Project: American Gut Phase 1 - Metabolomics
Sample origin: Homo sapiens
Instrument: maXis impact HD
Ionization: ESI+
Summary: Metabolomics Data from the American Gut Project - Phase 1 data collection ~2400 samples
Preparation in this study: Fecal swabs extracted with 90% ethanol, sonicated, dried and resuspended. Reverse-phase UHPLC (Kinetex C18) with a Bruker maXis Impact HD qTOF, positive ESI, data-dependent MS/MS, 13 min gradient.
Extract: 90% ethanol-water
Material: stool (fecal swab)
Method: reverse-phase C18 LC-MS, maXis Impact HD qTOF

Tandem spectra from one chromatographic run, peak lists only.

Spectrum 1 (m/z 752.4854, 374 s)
89.060 ... 18 | 227.201 ... 27 | 228.204 ... 19 | 551.303 ... 34 | 749.451 ... 54 | 749.953 ... 41 | 750.454 ... 20 | 752.486 ... 1000

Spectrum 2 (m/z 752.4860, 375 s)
133.087 ... 18 | 227.202 ... 18 | 228.206 ... 21 | 551.302 ... 27 | 749.449 ... 20 | 749.952 ... 20 | 752.486 ... 1000

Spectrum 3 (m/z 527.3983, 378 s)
133.086 ... 32 | 227.201 ... 1000 | 228.205 ... 133 | 509.369 ... 152 | 510.372 ... 39 | 527.398 ... 42

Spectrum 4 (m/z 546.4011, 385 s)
87.046 ... 95 | 89.061 ... 247 | 121.064 ... 141 | 131.068 ... 100 | 133.086 ... 371 | 134.089 ... 115 | 149.098 ... 165 | 149.134 ... 108 | 166.089 ... 176 | 177.110 ... 115 | 231.212 ... 398 | 247.205 ... 194 | 291.232 ... 260 | 351.259 ... 95 | 411.272 ... 150 | 471.299 ... 133 | 487.279 ... 100 | 529.372 ... 568 | 530.377 ... 127 | 543.345 ... 139 | 544.366 ... 126 | 546.398 ... 1000

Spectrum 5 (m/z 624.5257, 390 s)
323.256 ... 1000 | 324.259 ... 182 | 540.006 ... 51 | 622.029 ... 646

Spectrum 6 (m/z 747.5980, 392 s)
85.029 ... 74 | 127.039 ... 160 | 133.089 ... 52 | 143.108 ... 106 | 144.079 ... 37 | 145.050 ... 99 | 171.140 ... 102 | 247.244 ... 52 | 267.269 ... 192 | 268.269 ... 37 | 283.263 ... 245 | 284.269 ... 56 | 285.274 ... 39 | 307.266 ... 99 | 323.255 ... 49 | 411.311 ... 234 | 412.315 ... 43 | 420.313 ... 34 | 429.322 ... 1000 | 430.324 ... 303 | 452.283 ... 35 | 744.503 ... 39

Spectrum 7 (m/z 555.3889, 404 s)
133.087 ... 64 | 227.202 ... 1000 | 228.205 ... 114 | 255.231 ... 91 | 256.240 ... 31 | 553.307 ... 83

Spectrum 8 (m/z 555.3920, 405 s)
133.085 ... 39 | 227.202 ... 1000 | 228.206 ... 160 | 255.233 ... 91 | 537.358 ... 34 | 553.294 ... 52 | 553.337 ... 35 | 555.396 ... 118

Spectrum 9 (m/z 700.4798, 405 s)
87.044 ... 281 | 89.061 ... 245 | 124.080 ... 92 | 131.068 ... 70 | 133.088 ... 492 | 144.078 ... 96 | 177.112 ... 250 | 188.104 ... 74 | 203.089 ... 66 | 210.122 ... 72 | 221.138 ... 57 | 227.200 ... 1000 | 232.130 ... 63 | 265.162 ... 63 | 283.269 ... 138 | 292.846 ... 74 | 309.280 ... 208 | 310.283 ... 74 | 357.820 ... 49 | 697.397 ... 101 | 698.380 ... 109 | 700.479 ... 639

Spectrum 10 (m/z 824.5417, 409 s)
133.087 ... 11 | 255.232 ... 40 | 256.235 ... 28 | 309.279 ... 16 | 595.329 ... 27 | 820.589 ... 30 | 824.544 ... 1000

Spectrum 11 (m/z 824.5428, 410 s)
133.086 ... 12 | 255.232 ... 36 | 256.238 ... 25 | 309.278 ... 14 | 595.328 ... 23 | 820.585 ... 22 | 824.542 ... 1000

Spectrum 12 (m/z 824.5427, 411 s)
255.231 ... 30 | 256.236 ... 28 | 257.237 ... 14 | 309.280 ... 23 | 595.334 ... 20 | 820.590 ... 20 | 821.590 ... 15 | 824.542 ... 1000

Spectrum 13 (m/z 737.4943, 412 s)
735.487 ... 1000 | 737.493 ... 109

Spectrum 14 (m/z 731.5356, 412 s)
89.060 ... 44 | 133.086 ... 61 | 255.233 ... 1000 | 256.236 ... 181 | 713.505 ... 61 | 731.534 ... 176

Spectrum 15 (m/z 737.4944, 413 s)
735.487 ... 1000 | 737.493 ... 109

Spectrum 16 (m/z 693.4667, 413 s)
691.460 ... 1000 | 693.466 ... 105

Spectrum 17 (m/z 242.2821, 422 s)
85.100 ... 65 | 99.114 ... 14 | 139.078 ... 9 | 139.109 ... 11 | 159.090 ... 13 | 187.152 ... 13 | 199.127 ... 11 | 212.097 ... 10 | 221.221 ... 22 | 223.204 ... 20 | 224.102 ... 11 | 242.285 ... 1000

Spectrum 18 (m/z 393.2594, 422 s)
83.085 ... 74 | 89.058 ... 69 | 109.102 ... 91 | 113.061 ... 88 | 114.092 ... 93 | 128.071 ... 77 | 132.100 ... 181 | 133.106 ... 110 | 135.107 ... 88 | 163.102 ... 63 | 163.135 ... 69 | 227.202 ... 115 | 255.223 ... 60 | 256.244 ... 93 | 275.121 ... 63 | 284.304 ... 91 | 329.202 ... 77 | 335.277 ... 58 | 353.292 ... 60 | 377.327 ... 60 | 378.368 ... 80 | 393.262 ... 1000

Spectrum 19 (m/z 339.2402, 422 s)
76.041 ... 977 | 79.057 ... 750 | 83.086 ... 523 | 96.089 ... 682 | 103.127 ... 1000 | 121.103 ... 546 | 132.102 ... 864 | 151.159 ... 886 | 165.163 ... 477 | 178.104 ... 682 | 183.117 ... 682 | 209.148 ... 659 | 215.031 ... 546 | 255.244 ... 773 | 263.240 ... 477 | 265.256 ... 523 | 291.731 ... 546 | 296.334 ... 455 | 298.271 ... 432 | 311.358 ... 796 | 319.277 ... 613 | 337.320 ... 546

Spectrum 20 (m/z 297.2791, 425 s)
83.086 ... 59 | 86.102 ... 59 | 87.047 ... 59 | 107.083 ... 56 | 111.119 ... 45 | 135.084 ... 65 | 135.123 ... 110 | 137.127 ... 54 | 151.119 ... 50 | 165.127 ... 52 | 166.130 ... 50 | 205.196 ... 77 | 235.221 ... 61 | 255.234 ... 47 | 256.269 ... 97 | 257.264 ... 110 | 279.246 ... 61 | 279.273 ... 146 | 281.157 ... 45 | 295.207 ... 47 | 295.289 ... 83 | 297.276 ... 1000

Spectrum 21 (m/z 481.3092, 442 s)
85.100 ... 44 | 89.060 ... 157 | 133.085 ... 91 | 146.093 ... 34 | 177.112 ... 45 | 221.142 ... 31 | 227.200 ... 32 | 283.262 ... 1000 | 284.265 ... 167 | 285.273 ... 31 | 333.191 ... 34 | 478.366 ... 31 | 479.334 ... 90 | 481.308 ... 728

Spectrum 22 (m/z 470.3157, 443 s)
89.060 ... 82 | 95.085 ... 77 | 109.087 ... 57 | 109.103 ... 61 | 111.108 ... 65 | 125.099 ... 87 | 133.086 ... 121 | 141.065 ... 56 | 155.083 ... 67 | 186.092 ... 57 | 189.112 ... 206 | 239.228 ... 85 | 283.067 ... 65 | 283.267 ... 1000 | 284.269 ... 195 | 285.266 ... 62 | 307.255 ... 56 | 347.724 ... 56 | 397.250 ... 64 | 437.239 ... 74 | 443.265 ... 56 | 470.318 ... 350

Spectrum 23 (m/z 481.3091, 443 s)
87.046 ... 38 | 89.060 ... 138 | 133.086 ... 135 | 134.088 ... 23 | 155.099 ... 43 | 177.114 ... 92 | 178.117 ... 32 | 239.240 ... 25 | 283.264 ... 682 | 284.268 ... 134 | 478.306 ... 24 | 479.336 ... 86 | 481.308 ... 1000

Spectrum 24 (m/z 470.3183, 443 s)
89.056 ... 71 | 136.083 ... 73 | 139.146 ... 49 | 177.109 ... 40 | 179.119 ... 40 | 188.070 ... 191 | 188.111 ... 41 | 193.134 ... 49 | 205.098 ... 98 | 215.056 ... 43 | 283.264 ... 1000 | 284.270 ... 163 | 285.272 ... 50 | 307.216 ... 61 | 313.187 ... 48 | 314.175 ... 94 | 397.264 ... 90 | 423.324 ... 55 | 461.264 ... 49 | 467.307 ... 71 | 468.320 ... 46 | 470.317 ... 236

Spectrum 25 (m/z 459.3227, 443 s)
89.059 ... 164 | 114.068 ... 32 | 133.084 ... 205 | 141.133 ... 32 | 177.111 ... 69 | 221.142 ... 33 | 239.235 ... 73 | 283.265 ... 1000 | 284.267 ... 89 | 455.937 ... 35 | 457.351 ... 109

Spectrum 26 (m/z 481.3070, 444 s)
83.086 ... 48 | 89.060 ... 191 | 97.103 ... 40 | 102.067 ... 46 | 113.058 ... 37 | 121.082 ... 56 | 125.134 ... 42 | 133.084 ... 163 | 155.092 ... 37 | 177.114 ... 99 | 188.102 ... 41 | 199.167 ... 49 | 239.235 ... 56 | 255.233 ... 66 | 283.166 ... 41 | 283.265 ... 1000 | 284.271 ... 280 | 337.261 ... 46 | 415.284 ... 52 | 478.319 ... 43 | 479.328 ... 79 | 481.307 ... 926

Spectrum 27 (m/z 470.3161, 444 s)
97.101 ... 100 | 99.124 ... 117 | 125.095 ... 106 | 144.078 ... 136 | 146.060 ... 222 | 159.088 ... 97 | 188.073 ... 697 | 189.075 ... 170 | 189.114 ... 108 | 205.099 ... 484 | 210.116 ... 97 | 239.237 ... 153 | 263.161 ... 97 | 283.264 ... 1000 | 284.266 ... 661 | 285.284 ... 108 | 287.274 ... 106 | 329.191 ... 97 | 351.212 ... 125 | 377.221 ... 172 | 404.277 ... 103 | 453.336 ... 103

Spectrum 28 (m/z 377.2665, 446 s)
79.053 ... 67 | 87.046 ... 62 | 113.060 ... 101 | 115.080 ... 73 | 123.119 ... 95 | 147.114 ... 76 | 156.095 ... 84 | 179.092 ... 126 | 203.183 ... 76 | 219.216 ... 62 | 243.215 ... 67 | 250.165 ... 90 | 255.209 ... 67 | 307.196 ... 67 | 336.199 ... 90 | 345.329 ... 101 | 350.702 ... 84 | 362.353 ... 90 | 373.347 ... 76 | 375.221 ... 95 | 375.288 ... 137 | 377.264 ... 1000

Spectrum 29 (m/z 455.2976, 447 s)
85.029 ... 41 | 85.101 ... 32 | 107.079 ... 33 | 120.086 ... 54 | 130.055 ... 32 | 149.138 ... 29 | 158.053 ... 32 | 159.120 ... 29 | 163.107 ... 44 | 166.084 ... 86 | 176.979 ... 44 | 205.199 ... 33 | 239.230 ... 29 | 249.857 ... 54 | 283.264 ... 72 | 304.246 ... 32 | 332.105 ... 45 | 408.324 ... 32 | 419.316 ... 32 | 453.315 ... 54 | 453.373 ... 33 | 455.299 ... 1000

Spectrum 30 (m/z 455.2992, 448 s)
85.027 ... 25 | 104.057 ... 21 | 133.088 ... 30 | 166.088 ... 117 | 167.087 ... 21 | 168.093 ... 17 | 171.142 ... 17 | 173.137 ... 24 | 197.123 ... 22 | 205.110 ... 24 | 206.202 ... 17 | 252.846 ... 24 | 283.257 ... 21 | 291.282 ... 29 | 358.260 ... 20 | 401.353 ... 22 | 438.332 ... 17 | 452.363 ... 30 | 452.793 ... 22 | 453.376 ... 18 | 455.299 ... 1000

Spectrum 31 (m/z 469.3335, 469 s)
87.046 ... 46 | 120.088 ... 51 | 123.115 ... 46 | 137.128 ... 49 | 146.060 ... 46 | 147.119 ... 41 | 159.095 ... 56 | 177.116 ... 47 | 177.171 ... 44 | 187.037 ... 559 | 187.118 ... 41 | 188.037 ... 49 | 188.059 ... 41 | 189.078 ... 46 | 205.107 ... 44 | 288.274 ... 49 | 312.301 ... 82 | 349.315 ... 42 | 351.295 ... 44 | 388.209 ... 46 | 467.327 ... 49 | 469.338 ... 1000

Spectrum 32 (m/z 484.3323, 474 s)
83.077 ... 66 | 95.085 ... 81 | 96.092 ... 47 | 124.090 ... 57 | 125.096 ... 47 | 133.087 ... 100 | 158.975 ... 59 | 165.125 ... 48 | 188.107 ... 50 | 206.127 ... 73 | 267.272 ... 67 | 268.272 ... 54 | 307.169 ... 67 | 311.059 ... 47 | 311.296 ... 1000 | 311.760 ... 55 | 312.300 ... 323 | 351.196 ... 47 | 421.251 ... 102 | 465.353 ... 50 | 481.352 ... 76 | 482.365 ... 106

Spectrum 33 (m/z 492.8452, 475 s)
89.061 ... 182 | 131.069 ... 35 | 133.087 ... 162 | 155.099 ... 38 | 171.139 ... 30 | 177.114 ... 117 | 227.201 ... 41 | 267.266 ... 37 | 297.283 ... 83 | 311.297 ... 1000 | 312.298 ... 245

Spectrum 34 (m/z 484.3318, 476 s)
89.062 ... 65 | 95.087 ... 48 | 99.120 ... 30 | 188.101 ... 31 | 210.123 ... 33 | 266.177 ... 33 | 267.267 ... 62 | 311.294 ... 1000 | 312.298 ... 259 | 313.304 ... 84 | 351.201 ... 40 | 351.698 ... 40 | 463.247 ... 36 | 481.281 ... 34

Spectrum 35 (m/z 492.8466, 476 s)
80.057 ... 30 | 89.061 ... 112 | 131.072 ... 41 | 133.087 ... 117 | 143.101 ... 41 | 171.140 ... 53 | 177.112 ... 61 | 199.129 ... 37 | 199.168 ... 31 | 243.146 ... 33 | 267.264 ... 41 | 283.172 ... 33 | 297.279 ... 63 | 311.294 ... 1000 | 312.297 ... 271 | 313.309 ... 34

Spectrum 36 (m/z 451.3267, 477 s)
87.042 ... 142 | 89.061 ... 147 | 95.087 ... 315 | 98.991 ... 99 | 109.096 ... 66 | 131.069 ... 66 | 133.085 ... 350 | 134.089 ... 122 | 146.095 ... 79 | 171.140 ... 198 | 177.110 ... 350 | 227.207 ... 109 | 228.212 ... 81 | 245.232 ... 71 | 267.266 ... 147 | 270.806 ... 89 | 311.294 ... 1000 | 312.298 ... 132 | 313.306 ... 86 | 318.205 ... 79 | 395.330 ... 127 | 448.309 ... 69

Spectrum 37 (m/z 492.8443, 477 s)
85.103 ... 30 | 89.061 ... 194 | 131.072 ... 47 | 133.086 ... 159 | 168.184 ... 31 | 171.139 ... 31 | 177.113 ... 236 | 221.143 ... 32 | 298.187 ... 47 | 311.295 ... 1000 | 312.298 ... 126 | 351.198 ... 50 | 475.393 ... 35

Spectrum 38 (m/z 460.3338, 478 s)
83.085 ... 73 | 99.112 ... 66 | 111.083 ... 70 | 119.087 ... 90 | 144.076 ... 81 | 151.146 ... 68 | 177.116 ... 90 | 208.997 ... 66 | 223.063 ... 70 | 267.269 ... 75 | 283.265 ... 488 | 284.263 ... 88 | 297.081 ... 70 | 298.977 ... 81 | 311.257 ... 73 | 311.297 ... 1000 | 312.296 ... 374 | 333.174 ... 64 | 403.223 ... 66 | 458.286 ... 101 | 458.369 ... 77 | 458.785 ... 66

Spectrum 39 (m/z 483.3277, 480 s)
111.080 ... 58 | 133.086 ... 41 | 141.005 ... 44 | 151.149 ... 48 | 160.142 ... 48 | 177.113 ... 58 | 283.177 ... 36 | 284.281 ... 63 | 311.294 ... 104 | 369.269 ... 36 | 423.117 ... 63 | 449.325 ... 44 | 463.381 ... 29 | 480.432 ... 41 | 481.355 ... 29 | 483.331 ... 1000

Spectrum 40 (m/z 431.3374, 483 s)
120.082 ... 231 | 121.084 ... 31 | 123.118 ... 36 | 131.051 ... 31 | 166.087 ... 239 | 311.294 ... 1000 | 312.300 ... 214

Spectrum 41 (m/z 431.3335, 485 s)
78.900 ... 35 | 98.985 ... 48 | 103.037 ... 38 | 120.079 ... 81 | 131.056 ... 31 | 137.086 ... 31 | 149.101 ... 39 | 166.087 ... 152 | 194.996 ... 61 | 251.059 ... 35 | 311.296 ... 1000 | 312.296 ... 108 | 313.287 ... 40 | 429.270 ... 30

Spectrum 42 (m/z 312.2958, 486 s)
77.004 ... 40 | 81.073 ... 29 | 88.046 ... 33 | 95.084 ... 24 | 97.065 ... 24 | 97.102 ... 71 | 107.085 ... 24 | 111.084 ... 39 | 125.096 ... 27 | 170.840 ... 35 | 187.125 ... 22 | 197.245 ... 21 | 210.223 ... 23 | 240.994 ... 32 | 245.778 ... 21 | 251.228 ... 24 | 265.258 ... 28 | 291.352 ... 22 | 293.237 ... 24 | 310.316 ... 72 | 310.704 ... 31 | 312.298 ... 1000

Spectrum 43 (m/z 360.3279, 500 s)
81.067 ... 75 | 96.089 ... 58 | 109.102 ... 111 | 138.133 ... 48 | 151.074 ... 58 | 152.062 ... 72 | 152.105 ... 60 | 165.103 ... 72 | 177.126 ... 75 | 179.124 ... 58 | 181.161 ... 89 | 187.108 ... 68 | 188.155 ... 58 | 202.164 ... 53 | 285.897 ... 89 | 292.208 ... 89 | 340.345 ... 60 | 358.178 ... 72 | 358.376 ... 80 | 360.328 ... 1000

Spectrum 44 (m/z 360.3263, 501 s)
89.062 ... 72 | 119.083 ... 106 | 121.102 ... 65 | 161.129 ... 41 | 163.154 ... 45 | 173.130 ... 35 | 179.179 ... 47 | 219.121 ... 86 | 220.172 ... 49 | 256.866 ... 35 | 318.036 ... 33 | 341.275 ... 37 | 358.249 ... 55 | 358.304 ... 61 | 358.376 ... 43 | 360.325 ... 1000

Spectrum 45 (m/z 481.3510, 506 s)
113.126 ... 18 | 120.078 ... 16 | 133.087 ... 19 | 143.082 ... 18 | 153.055 ... 36 | 191.186 ... 19 | 226.227 ... 27 | 227.203 ... 17 | 239.236 ... 15 | 251.213 ... 16 | 265.179 ... 20 | 283.166 ... 18 | 285.153 ... 27 | 382.380 ... 17 | 419.342 ... 15 | 420.175 ... 16 | 421.369 ... 15 | 461.385 ... 22 | 468.377 ... 19 | 479.406 ... 21 | 479.529 ... 22 | 481.347 ... 1000

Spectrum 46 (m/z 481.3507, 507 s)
87.044 ... 37 | 141.159 ... 28 | 143.113 ... 48 | 149.062 ... 38 | 151.072 ... 34 | 175.127 ... 34 | 191.108 ... 35 | 233.129 ... 48 | 251.165 ... 35 | 265.178 ... 45 | 269.212 ... 31 | 307.225 ... 38 | 311.289 ... 42 | 313.279 ... 55 | 349.236 ... 33 | 364.110 ... 49 | 419.237 ... 33 | 463.438 ... 44 | 479.248 ... 33 | 479.375 ... 98 | 479.436 ... 30 | 481.349 ... 1000

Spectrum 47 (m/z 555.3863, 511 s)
89.061 ... 67 | 109.107 ... 55 | 115.075 ... 42 | 117.053 ... 80 | 117.092 ... 60 | 119.087 ... 84 | 123.119 ... 49 | 175.130 ... 99 | 225.038 ... 58 | 233.171 ... 77 | 271.060 ... 52 | 282.265 ... 68 | 311.296 ... 71 | 349.283 ... 51 | 484.262 ... 44 | 535.438 ... 52 | 536.456 ... 87 | 552.483 ... 67 | 553.412 ... 100 | 553.469 ... 62 | 553.860 ... 74 | 555.387 ... 1000

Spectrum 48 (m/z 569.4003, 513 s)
81.031 ... 30 | 81.071 ... 30 | 87.044 ... 22 | 100.081 ... 23 | 115.111 ... 104 | 117.094 ... 33 | 118.097 ... 23 | 146.107 ... 22 | 173.156 ... 39 | 200.122 ... 24 | 231.191 ... 26 | 243.187 ... 22 | 265.158 ... 23 | 271.222 ... 33 | 283.259 ... 30 | 293.207 ... 37 | 310.313 ... 47 | 311.237 ... 23 | 387.275 ... 29 | 456.111 ... 31 | 566.412 ... 57 | 569.400 ... 1000

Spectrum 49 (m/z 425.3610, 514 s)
85.029 ... 41 | 86.098 ... 91 | 87.044 ... 41 | 132.104 ... 100 | 133.102 ... 42 | 163.111 ... 59 | 165.095 ... 44 | 198.126 ... 74 | 205.117 ... 54 | 220.173 ... 64 | 243.165 ... 35 | 247.242 ... 44 | 255.119 ... 35 | 291.144 ... 41 | 355.264 ... 62 | 381.341 ... 39 | 391.378 ... 69 | 406.361 ... 41 | 407.347 ... 41 | 423.333 ... 61 | 423.362 ... 96 | 425.357 ... 1000

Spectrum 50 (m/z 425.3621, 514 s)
83.089 ... 49 | 86.096 ... 45 | 96.088 ... 39 | 107.083 ... 29 | 123.112 ... 46 | 128.029 ... 35 | 132.102 ... 29 | 135.119 ... 64 | 146.058 ... 31 | 175.117 ... 32 | 211.149 ... 45 | 239.175 ... 31 | 247.213 ... 46 | 253.197 ... 34 | 282.273 ... 31 | 290.113 ... 39 | 349.125 ... 38 | 379.335 ... 45 | 408.318 ... 54 | 423.319 ... 54 | 423.368 ... 35 | 425.362 ... 1000

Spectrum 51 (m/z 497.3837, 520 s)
81.071 ... 23 | 87.042 ... 25 | 98.983 ... 123 | 99.084 ... 35 | 117.091 ... 18 | 123.117 ... 28 | 137.121 ... 24 | 153.009 ... 23 | 165.170 ... 29 | 180.116 ... 28 | 204.106 ... 21 | 217.082 ... 26 | 217.100 ... 21 | 250.260 ... 24 | 264.134 ... 17 | 318.315 ... 23 | 319.330 ... 19 | 342.287 ... 20 | 435.270 ... 23 | 457.186 ... 28 | 482.456 ... 31 | 497.383 ... 1000

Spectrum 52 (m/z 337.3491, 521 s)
85.100 ... 80 | 94.029 ... 91 | 95.085 ... 137 | 111.119 ... 86 | 114.092 ... 65 | 121.102 ... 75 | 126.093 ... 60 | 135.110 ... 62 | 149.135 ... 127 | 153.125 ... 67 | 165.167 ... 75 | 170.153 ... 83 | 212.197 ... 57 | 236.240 ... 80 | 268.255 ... 75 | 272.252 ... 62 | 275.166 ... 65 | 321.313 ... 65 | 326.061 ... 93 | 335.283 ... 57 | 335.343 ... 88 | 337.350 ... 1000

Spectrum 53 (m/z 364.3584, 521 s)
81.069 ... 44 | 83.085 ... 50 | 84.035 ... 44 | 89.059 ... 50 | 152.107 ... 53 | 162.137 ... 39 | 173.130 ... 39 | 178.054 ... 33 | 182.153 ... 50 | 210.181 ... 53 | 280.169 ... 31 | 291.271 ... 35 | 307.109 ... 35 | 308.289 ... 79 | 362.322 ... 74 | 362.375 ... 33 | 364.357 ... 1000

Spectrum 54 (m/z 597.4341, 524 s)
597.434 ... 1000

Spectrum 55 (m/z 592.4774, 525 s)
89.062 ... 52 | 117.093 ... 340 | 171.138 ... 784 | 172.140 ... 66 | 173.157 ... 102 | 175.131 ... 157 | 199.170 ... 961 | 200.171 ... 155 | 227.202 ... 1000 | 228.204 ... 208 | 255.234 ... 765 | 256.237 ... 155 | 293.212 ... 145 | 309.333 ... 158 | 310.314 ... 158 | 311.293 ... 262 | 318.182 ... 69 | 327.343 ... 69 | 340.125 ... 59 | 397.256 ... 77 | 425.287 ... 58 | 592.477 ... 873

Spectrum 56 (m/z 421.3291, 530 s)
85.100 ... 97 | 86.099 ... 58 | 87.043 ... 78 | 123.113 ... 69 | 127.079 ... 69 | 128.153 ... 53 | 137.132 ... 72 | 143.074 ... 64 | 194.201 ... 69 | 197.105 ... 72 | 259.058 ... 69 | 271.172 ... 81 | 274.272 ... 86 | 286.995 ... 64 | 330.072 ... 64 | 335.160 ... 53 | 364.822 ... 64 | 401.361 ... 72 | 405.296 ... 47 | 419.277 ... 117 | 419.340 ... 83 | 421.327 ... 1000

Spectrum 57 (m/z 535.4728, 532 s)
83.088 ... 229 | 108.091 ... 129 | 144.104 ... 268 | 155.109 ... 136 | 198.906 ... 116 | 199.911 ... 142 | 235.204 ... 268 | 254.248 ... 132 | 256.233 ... 285 | 264.267 ... 113 | 265.264 ... 172 | 281.301 ... 142 | 282.279 ... 1000 | 283.282 ... 278 | 285.015 ... 116 | 311.307 ... 109 | 331.079 ... 122 | 473.345 ... 139 | 477.310 ... 166 | 532.375 ... 139 | 533.343 ... 162 | 533.380 ... 132

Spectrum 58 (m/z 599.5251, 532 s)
87.043 ... 60 | 95.083 ... 54 | 109.102 ... 31 | 141.128 ... 55 | 155.145 ... 40 | 169.124 ... 31 | 173.121 ... 39 | 175.144 ... 45 | 179.143 ... 34 | 207.175 ... 41 | 245.227 ... 45 | 246.232 ... 34 | 253.252 ... 37 | 263.240 ... 100 | 264.244 ... 39 | 281.248 ... 529 | 282.253 ... 70 | 283.261 ... 46 | 299.258 ... 1000 | 300.260 ... 145 | 317.268 ... 125 | 597.435 ... 167

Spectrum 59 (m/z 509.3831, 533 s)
89.047 ... 49 | 89.061 ... 38 | 126.075 ... 35 | 147.116 ... 37 | 157.103 ... 41 | 176.964 ... 61 | 182.158 ... 39 | 227.194 ... 71 | 239.148 ... 60 | 242.046 ... 38 | 250.185 ... 37 | 250.247 ... 42 | 256.259 ... 60 | 262.255 ... 77 | 263.260 ... 71 | 311.304 ... 52 | 362.020 ... 37 | 380.977 ... 42 | 391.381 ... 46 | 466.503 ... 39 | 490.464 ... 90 | 509.380 ... 1000

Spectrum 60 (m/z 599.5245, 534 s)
87.042 ... 30 | 109.102 ... 33 | 133.101 ... 37 | 151.110 ... 33 | 155.144 ... 63 | 179.144 ... 42 | 233.179 ... 47 | 245.232 ... 36 | 253.251 ... 44 | 263.236 ... 41 | 281.247 ... 576 | 282.252 ... 122 | 283.259 ... 31 | 299.259 ... 1000 | 300.265 ... 101 | 317.268 ... 66 | 597.437 ... 63 | 599.516 ... 39

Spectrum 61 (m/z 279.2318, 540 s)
81.071 ... 224 | 95.089 ... 213 | 97.099 ... 113 | 109.103 ... 304 | 118.076 ... 99 | 123.085 ... 88 | 123.117 ... 168 | 129.069 ... 72 | 131.088 ... 168 | 137.132 ... 94 | 173.127 ... 124 | 174.144 ... 102 | 177.131 ... 108 | 181.121 ... 113 | 188.155 ... 83 | 191.095 ... 102 | 195.119 ... 72 | 209.159 ... 193 | 210.154 ... 80 | 218.112 ... 77 | 262.228 ... 185 | 279.230 ... 1000

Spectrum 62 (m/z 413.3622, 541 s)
74.985 ... 75 | 97.099 ... 89 | 121.107 ... 80 | 122.107 ... 77 | 135.114 ... 155 | 145.103 ... 141 | 149.130 ... 103 | 151.074 ... 110 | 165.160 ... 84 | 171.136 ... 80 | 185.156 ... 89 | 195.176 ... 108 | 199.171 ... 103 | 201.164 ... 91 | 218.161 ... 87 | 229.164 ... 87 | 247.215 ... 91 | 247.244 ... 398 | 265.253 ... 457 | 311.298 ... 1000 | 312.297 ... 248 | 411.360 ... 126

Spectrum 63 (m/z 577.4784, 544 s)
99.083 ... 118 | 117.092 ... 161 | 137.097 ... 100 | 175.133 ... 157 | 179.147 ... 177 | 215.146 ... 94 | 227.201 ... 124 | 233.176 ... 122 | 255.236 ... 94 | 273.189 ... 92 | 277.215 ... 620 | 278.219 ... 147 | 279.230 ... 188 | 295.224 ... 843 | 296.228 ... 90 | 299.260 ... 127 | 321.252 ... 78 | 323.253 ... 173 | 324.288 ... 98 | 575.349 ... 139 | 575.466 ... 249 | 577.476 ... 1000
